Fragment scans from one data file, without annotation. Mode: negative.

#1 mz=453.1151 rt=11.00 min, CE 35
347.1148 / 114
363.1112 / 54
391.1086 / 54
395.1041 / 41
409.1200 / 999
410.1234 / 137
435.1022 / 92

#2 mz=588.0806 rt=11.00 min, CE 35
283.0822 / 65
371.1342 / 50
374.8051 / 39
489.8472 / 108
520.0913 / 999
520.7889 / 34
521.0942 / 148

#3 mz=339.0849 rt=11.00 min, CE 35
162.0397 / 999
163.0438 / 35
210.0300 / 106
292.0429 / 49

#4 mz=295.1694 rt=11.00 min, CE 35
101.0353 / 686
105.0669 / 999
193.1278 / 125
251.1388 / 38

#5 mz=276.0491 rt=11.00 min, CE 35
197.0816 / 36
208.0611 / 999
209.0646 / 82

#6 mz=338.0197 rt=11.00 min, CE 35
292.0136 / 999
293.0170 / 110

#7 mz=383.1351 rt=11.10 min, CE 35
113.0354 / 328
163.0924 / 35
175.0417 / 321
207.0862 / 999
208.0895 / 49

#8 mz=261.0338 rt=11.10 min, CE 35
179.0531 / 57
181.0690 / 139
193.0677 / 47
199.0270 / 999
200.0307 / 80
201.0065 / 892
202.0102 / 58
216.9941 / 30

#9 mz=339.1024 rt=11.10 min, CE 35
95.0205 / 64
113.0327 / 999
163.0533 / 148
175.0391 / 547
184.0202 / 150
193.0514 / 103
219.0153 / 113
258.9916 / 67
271.0145 / 102
281.0174 / 82
294.0930 / 64
303.0008 / 81
304.0070 / 119
321.0898 / 330

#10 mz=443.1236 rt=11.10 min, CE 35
175.0243 / 92
193.0347 / 50
247.8386 / 111
267.0867 / 55
276.9113 / 46
323.0754 / 68
337.1400 / 48
345.1553 / 141
345.8050 / 87
364.0097 / 51
397.0040 / 72
399.0938 / 119
407.9466 / 999
425.1794 / 47

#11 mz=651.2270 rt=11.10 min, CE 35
283.0817 / 174
345.1548 / 999
346.1578 / 124
362.8793 / 31
374.8048 / 37
440.0098 / 56
497.0614 / 45
519.9665 / 117
531.7002 / 313
553.8455 / 53
572.0535 / 37
605.1178 / 107

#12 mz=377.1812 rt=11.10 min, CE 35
113.0353 / 256
175.0416 / 309
193.0539 / 293
201.1325 / 999
202.1361 / 88
261.1484 / 31
331.0126 / 41
331.1120 / 70
331.1393 / 54
332.0544 / 125
359.1389 / 48

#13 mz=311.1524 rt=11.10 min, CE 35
232.1564 / 64
243.1581 / 999
244.1619 / 92
266.0600 / 137

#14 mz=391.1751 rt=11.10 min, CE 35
216.1102 / 999
217.1143 / 78
244.1079 / 605
245.1119 / 55
315.1515 / 67
341.1332 / 178
348.0780 / 73
359.1453 / 552
360.1487 / 70
373.1622 / 112

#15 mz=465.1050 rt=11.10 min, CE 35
289.0714 / 37
345.1548 / 999
346.1582 / 130
367.7874 / 39
418.9959 / 227

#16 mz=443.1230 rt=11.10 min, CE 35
175.0243 / 123
193.0346 / 85
232.9217 / 94
267.0867 / 93
276.9113 / 245
313.0832 / 173
345.1547 / 296
345.8053 / 167
362.1604 / 132
364.1213 / 309
399.0936 / 130
400.1051 / 110
407.9463 / 999
425.1806 / 99

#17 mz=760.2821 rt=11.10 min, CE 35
295.1710 / 116
353.1816 / 718
408.1132 / 123
481.1126 / 354
526.1504 / 247
553.1762 / 372
570.1800 / 295
641.2362 / 999
642.2388 / 198
657.2324 / 228
658.2401 / 941
659.2438 / 173
685.2665 / 131
702.2702 / 290

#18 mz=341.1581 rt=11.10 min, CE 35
95.0243 / 74
113.0365 / 999
114.0400 / 43
162.0398 / 71
164.0358 / 30
165.1091 / 56
175.0428 / 505
298.0907 / 89
323.1455 / 134
324.1768 / 42

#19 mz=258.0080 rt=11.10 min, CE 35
80.9648 / 62
176.0350 / 999
177.0382 / 74
178.0506 / 892
179.0540 / 74
219.8453 / 59
221.8422 / 122

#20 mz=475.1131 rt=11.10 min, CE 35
212.0017 / 62
299.0763 / 32
299.8890 / 60
307.8841 / 42
354.7807 / 31
374.8047 / 37
376.8008 / 110
429.1070 / 999
430.0581 / 59
430.1105 / 137
438.9754 / 370
439.9784 / 71

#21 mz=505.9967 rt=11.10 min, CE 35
283.0816 / 35
330.9799 / 63
425.7417 / 42
468.0257 / 32
470.0194 / 999
471.0226 / 146

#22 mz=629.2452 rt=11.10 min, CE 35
260.8727 / 138
282.9889 / 34
283.0815 / 133
330.8410 / 62
345.1548 / 999
346.1588 / 110
425.8239 / 36
467.8345 / 77
485.8447 / 41
509.7186 / 328
509.8836 / 48
531.7009 / 261
560.9501 / 57
582.9080 / 75

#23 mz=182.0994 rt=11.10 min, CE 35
74.0313 / 333
97.0747 / 34
101.0336 / 55
114.1029 / 148
136.0893 / 73
138.1051 / 999
139.1086 / 44
163.0763 / 51

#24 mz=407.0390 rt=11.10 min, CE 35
162.0225 / 75
184.0045 / 170
230.0100 / 347
338.9777 / 45
339.0507 / 632
340.0541 / 62
361.0327 / 999
362.0351 / 93

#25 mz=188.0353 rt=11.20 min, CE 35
143.9320 / 999

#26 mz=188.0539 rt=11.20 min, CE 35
143.9725 / 999

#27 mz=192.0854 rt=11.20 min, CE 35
148.0272 / 999
149.0085 / 110

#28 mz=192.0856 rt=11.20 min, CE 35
148.0645 / 999

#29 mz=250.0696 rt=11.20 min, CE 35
121.0288 / 32
182.0817 / 999
183.0850 / 79
192.0662 / 92
206.0822 / 32

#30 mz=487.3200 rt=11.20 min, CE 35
225.1424 / 41
243.1547 / 999
244.1586 / 120
245.1606 / 53
452.1749 / 41

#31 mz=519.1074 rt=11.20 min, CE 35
212.0019 / 410
254.8558 / 122
325.9036 / 167
398.7833 / 232
399.0929 / 238
399.1271 / 433
399.1647 / 242
432.0394 / 272
432.0847 / 154
451.7405 / 216
473.0879 / 178
474.0951 / 379
475.0948 / 227
476.0637 / 999

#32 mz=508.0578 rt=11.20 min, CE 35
198.8655 / 159
270.9230 / 174
314.9492 / 387
358.9755 / 165
403.0015 / 999
406.0250 / 127
418.9964 / 165
420.0041 / 332
429.0615 / 677
447.0277 / 212
450.0512 / 945
451.0541 / 127
463.0223 / 135
464.8477 / 175

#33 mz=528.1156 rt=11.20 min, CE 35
351.9419 / 38
395.1005 / 82
410.0881 / 46
438.1189 / 999
439.1219 / 118
470.0770 / 39
471.0767 / 64
483.1165 / 465
484.1204 / 93

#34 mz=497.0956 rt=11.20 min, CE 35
212.0018 / 39
232.8741 / 57
320.9953 / 82
325.9031 / 41
376.8019 / 42
377.1449 / 999
378.1481 / 138
398.7836 / 58
399.1267 / 587
400.1302 / 76
416.7274 / 33
416.7561 / 32
429.1068 / 30

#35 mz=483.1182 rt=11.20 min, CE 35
158.9388 / 43
350.7851 / 46
363.1196 / 81
393.1221 / 56
407.1009 / 51
409.1167 / 708
410.1187 / 141
425.1118 / 87
437.8855 / 47
439.1268 / 685
440.1299 / 108
447.0958 / 72
465.1064 / 999
466.1087 / 197

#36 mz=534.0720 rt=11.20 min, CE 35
357.9643 / 30
401.9920 / 84
432.0389 / 81
446.0183 / 223
476.0651 / 68
490.0444 / 999
491.0476 / 134

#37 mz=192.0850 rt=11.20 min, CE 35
148.0908 / 999
149.0942 / 53

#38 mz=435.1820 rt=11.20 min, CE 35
175.0428 / 90
241.1225 / 60
243.9937 / 82
259.1341 / 407
259.9901 / 82
260.1379 / 62
304.9443 / 75
359.1588 / 62
373.1760 / 63
375.1546 / 156
389.0862 / 85
392.0802 / 73
417.1692 / 999
418.1731 / 180

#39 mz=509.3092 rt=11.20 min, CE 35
181.1539 / 34
225.1479 / 60
243.1601 / 999
244.1638 / 83
463.1067 / 87
464.2159 / 44

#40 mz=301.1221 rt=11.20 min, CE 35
243.1576 / 999
244.1614 / 89
256.0864 / 35

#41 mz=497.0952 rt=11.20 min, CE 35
212.0017 / 62
320.9959 / 110
321.0974 / 70
325.9034 / 56
376.8015 / 73
377.1449 / 999
378.1481 / 128
398.7836 / 94
399.1268 / 596
400.1299 / 77
416.7561 / 73
425.2022 / 71
428.8769 / 278
452.8210 / 60

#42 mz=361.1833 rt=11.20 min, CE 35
113.0334 / 999
157.0274 / 220
175.0397 / 646
185.1342 / 586
193.0520 / 594
279.1235 / 135
301.1561 / 360
317.0851 / 658
317.1303 / 130
318.0900 / 146
323.1536 / 141
326.0867 / 331
343.1703 / 791
344.1735 / 103

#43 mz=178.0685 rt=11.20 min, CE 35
133.9523 / 999

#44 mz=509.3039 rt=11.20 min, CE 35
181.1484 / 32
225.1425 / 59
243.1547 / 999
244.1586 / 85
464.2111 / 37

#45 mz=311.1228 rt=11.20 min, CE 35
232.1338 / 46
242.9433 / 33
243.1347 / 999
244.1382 / 90
266.0344 / 110

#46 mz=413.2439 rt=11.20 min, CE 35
237.1003 / 169
237.1584 / 86
263.1406 / 118
267.0891 / 87
307.1709 / 136
344.9935 / 82
345.1896 / 230
346.1676 / 92
351.2007 / 602
368.0364 / 117
370.0289 / 88
383.2298 / 999
384.2335 / 188
395.2302 / 107

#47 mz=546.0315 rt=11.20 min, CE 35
508.0568 / 480
509.0600 / 181
510.0539 / 999
511.0567 / 148

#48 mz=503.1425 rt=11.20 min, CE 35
360.8171 / 56
382.8183 / 52
401.9925 / 104
423.7453 / 527
434.8965 / 83
444.8286 / 45
446.1702 / 42
457.1157 / 398
458.1202 / 75
458.8307 / 306
459.8372 / 65
466.1143 / 999
467.1163 / 704
468.1167 / 161

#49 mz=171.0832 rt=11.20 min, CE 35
127.0357 / 999

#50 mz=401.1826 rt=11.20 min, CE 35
113.0342 / 131
175.0405 / 348
181.1397 / 65
193.0528 / 579
225.0972 / 49
225.1337 / 999
226.1371 / 97
333.0616 / 49
333.1341 / 61
341.1556 / 40
343.1353 / 46
366.0379 / 39
383.0558 / 240
383.2297 / 43

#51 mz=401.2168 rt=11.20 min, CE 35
113.0319 / 63
153.1034 / 333
157.0259 / 88
175.0382 / 191
193.0506 / 132
207.1556 / 89
225.1315 / 176
225.1678 / 546
226.0903 / 188
227.0422 / 181
283.1788 / 175
356.9896 / 80
383.2038 / 999
384.2074 / 134

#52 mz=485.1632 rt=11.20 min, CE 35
219.0139 / 42
225.1421 / 44
243.1543 / 999
244.1581 / 83

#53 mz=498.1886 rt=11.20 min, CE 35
251.1183 / 64
293.1292 / 43
409.1396 / 74
453.0336 / 45
453.1297 / 999
454.1328 / 160

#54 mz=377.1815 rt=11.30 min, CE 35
113.0352 / 369
135.0580 / 125
175.0415 / 437
179.0520 / 380
193.0537 / 376
201.0361 / 627
201.1324 / 999
202.1361 / 95
228.0044 / 123
303.1377 / 93
331.1386 / 152
333.0909 / 442
358.1776 / 241
359.1691 / 116

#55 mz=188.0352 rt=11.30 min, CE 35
143.9921 / 999

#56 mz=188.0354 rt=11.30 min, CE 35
143.9483 / 999
144.9002 / 118

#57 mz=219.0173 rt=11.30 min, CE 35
79.9643 / 120
80.9723 / 51
124.0277 / 45
139.0526 / 999
140.0562 / 50
155.0492 / 174
176.0515 / 53
203.9923 / 210

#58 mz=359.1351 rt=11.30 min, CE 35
113.0239 / 105
175.0243 / 128
193.0347 / 34
248.0588 / 41
249.0612 / 999
250.0646 / 77
290.9823 / 33
341.1234 / 83

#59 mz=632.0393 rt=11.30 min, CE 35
216.9089 / 54
247.8387 / 529
347.9162 / 80
436.7798 / 100
455.1349 / 397
456.1391 / 110
511.7172 / 76
513.0592 / 106
533.6991 / 85
534.0703 / 177
534.7061 / 87
564.8510 / 84
587.1662 / 999
588.1705 / 460

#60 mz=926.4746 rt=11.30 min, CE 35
290.1079 / 38
771.9069 / 243
772.4069 / 226
772.9069 / 97
780.9128 / 999
781.4145 / 687
781.9157 / 219
904.4754 / 35
908.9592 / 44

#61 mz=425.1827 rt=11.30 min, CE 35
144.0442 / 999
145.0468 / 33
249.1001 / 64
357.1526 / 56
379.1358 / 35

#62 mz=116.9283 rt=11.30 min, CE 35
59.0133 / 118
71.0496 / 155
73.0292 / 999
74.0066 / 473
74.0242 / 171
87.0445 / 133
99.0083 / 277

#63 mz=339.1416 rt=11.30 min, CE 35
95.0236 / 71
113.0358 / 999
114.0393 / 38
163.0563 / 57
163.0926 / 40
175.0421 / 500
272.0144 / 55
320.1119 / 32
321.1300 / 82

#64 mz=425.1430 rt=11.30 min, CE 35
144.0295 / 999
145.0327 / 39
335.0381 / 31
356.8302 / 32
357.1183 / 32

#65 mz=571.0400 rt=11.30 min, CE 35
472.7725 / 167
535.0619 / 999
536.0653 / 138

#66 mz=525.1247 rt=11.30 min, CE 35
329.9598 / 593
349.0927 / 632
392.9593 / 117
393.9670 / 190
435.9774 / 242
436.1233 / 134
438.1190 / 194
463.7380 / 307
467.0758 / 102
468.0773 / 150
480.1298 / 125
481.1291 / 163
505.1171 / 999
506.1198 / 140

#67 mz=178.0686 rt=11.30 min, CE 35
133.9651 / 999
135.0172 / 33

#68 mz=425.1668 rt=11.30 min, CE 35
157.0138 / 88
162.8387 / 215
175.0243 / 136
249.1340 / 999
305.0332 / 277
308.0014 / 112
316.9554 / 89
365.1446 / 224
381.1770 / 148
387.9680 / 336
388.9516 / 167
388.9768 / 102
389.9651 / 642
406.9412 / 92

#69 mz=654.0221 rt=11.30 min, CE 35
247.8381 / 51
270.8283 / 111
287.8312 / 79
369.8982 / 53
477.9074 / 51
533.6991 / 103
534.0706 / 948
535.0763 / 176
543.1412 / 65
585.9028 / 62
609.0762 / 535
609.1489 / 999
610.1511 / 409
636.0202 / 85

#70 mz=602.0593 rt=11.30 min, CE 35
389.7697 / 61
534.0707 / 999
535.0733 / 144

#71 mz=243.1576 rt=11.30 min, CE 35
127.0624 / 490
128.0466 / 50
144.0583 / 109
145.0747 / 482
153.0442 / 31
174.9719 / 71
181.1509 / 110
199.1632 / 106
218.0110 / 32
225.1449 / 999
226.1292 / 39
226.1486 / 93
232.9995 / 58

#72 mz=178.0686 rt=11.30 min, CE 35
133.9303 / 999
134.9624 / 32

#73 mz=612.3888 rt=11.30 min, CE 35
493.3186 / 39
511.3308 / 85
551.3293 / 38
568.3571 / 999
569.3603 / 234

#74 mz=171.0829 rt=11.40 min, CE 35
127.0755 / 999
128.0942 / 63

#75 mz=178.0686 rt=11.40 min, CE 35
134.0934 / 999

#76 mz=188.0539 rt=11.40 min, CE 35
143.9549 / 999

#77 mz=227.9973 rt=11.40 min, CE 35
147.9672 / 999

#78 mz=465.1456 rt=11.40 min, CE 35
163.0536 / 58
175.0392 / 137
216.9849 / 37
289.0970 / 999
290.1007 / 110
403.1387 / 35
447.0766 / 44
447.1322 / 30

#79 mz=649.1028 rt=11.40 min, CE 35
219.0267 / 42
233.0061 / 36
306.0858 / 33
313.0555 / 32
324.0958 / 94
335.0378 / 999
336.0413 / 97
373.0382 / 53
469.0592 / 59
473.0693 / 181
511.0697 / 383
512.0730 / 44
623.1935 / 95

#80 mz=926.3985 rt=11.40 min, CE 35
290.0876 / 32
771.8434 / 230
772.3435 / 230
772.8443 / 89
780.8486 / 999
781.3501 / 716
781.8517 / 235
908.3875 / 33
908.8813 / 36

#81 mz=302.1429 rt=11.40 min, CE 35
127.0627 / 119
128.0469 / 42
145.0749 / 999
146.0786 / 33
156.0597 / 172
258.1489 / 40
284.1304 / 310
285.1337 / 36

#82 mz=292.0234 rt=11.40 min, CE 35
96.9691 / 67
182.0453 / 65
212.0585 / 999
213.0625 / 76
229.0267 / 122
276.9982 / 145

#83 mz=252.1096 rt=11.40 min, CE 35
184.1154 / 999
185.1190 / 95
208.1155 / 42
234.0970 / 411
235.1003 / 40

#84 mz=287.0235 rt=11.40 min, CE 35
207.0607 / 999
208.0642 / 92

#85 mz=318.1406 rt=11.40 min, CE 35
145.0762 / 39
157.0773 / 158
173.0890 / 90
201.0713 / 780
202.0752 / 38
256.1341 / 153
257.0567 / 30
259.1551 / 95
272.0140 / 45
273.1342 / 48
275.0688 / 59
300.1278 / 999
301.1314 / 117

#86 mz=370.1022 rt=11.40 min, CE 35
281.1117 / 39
302.1141 / 317
303.1174 / 44
324.0960 / 999
325.0994 / 124

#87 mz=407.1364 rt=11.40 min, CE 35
339.1419 / 999
340.1456 / 158
361.1261 / 324
362.1298 / 47

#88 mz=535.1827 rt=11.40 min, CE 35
175.0242 / 85
255.0883 / 56
287.0604 / 999
345.1336 / 156
359.1499 / 321
360.1538 / 82
407.1020 / 64
414.7590 / 81
416.1027 / 200
475.1606 / 64
503.1547 / 145
516.2096 / 76
517.1709 / 370
518.1742 / 72

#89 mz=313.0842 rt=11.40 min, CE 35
95.0204 / 37
113.0327 / 584
137.0350 / 305
175.0391 / 999
176.0425 / 57
251.0085 / 93
268.0734 / 556
268.9335 / 74
269.0604 / 57
272.0701 / 35
284.0691 / 33
294.0590 / 329
295.0623 / 130
296.0711 / 289

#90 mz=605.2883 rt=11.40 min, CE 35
302.1383 / 999
303.1420 / 124
429.1180 / 35

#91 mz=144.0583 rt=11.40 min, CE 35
74.0307 / 99
83.0571 / 208
99.0534 / 119
100.0851 / 100
100.9421 / 170
101.0694 / 134
102.0648 / 694
109.0498 / 80
115.0523 / 62
126.0671 / 247
127.0624 / 999
128.0465 / 165
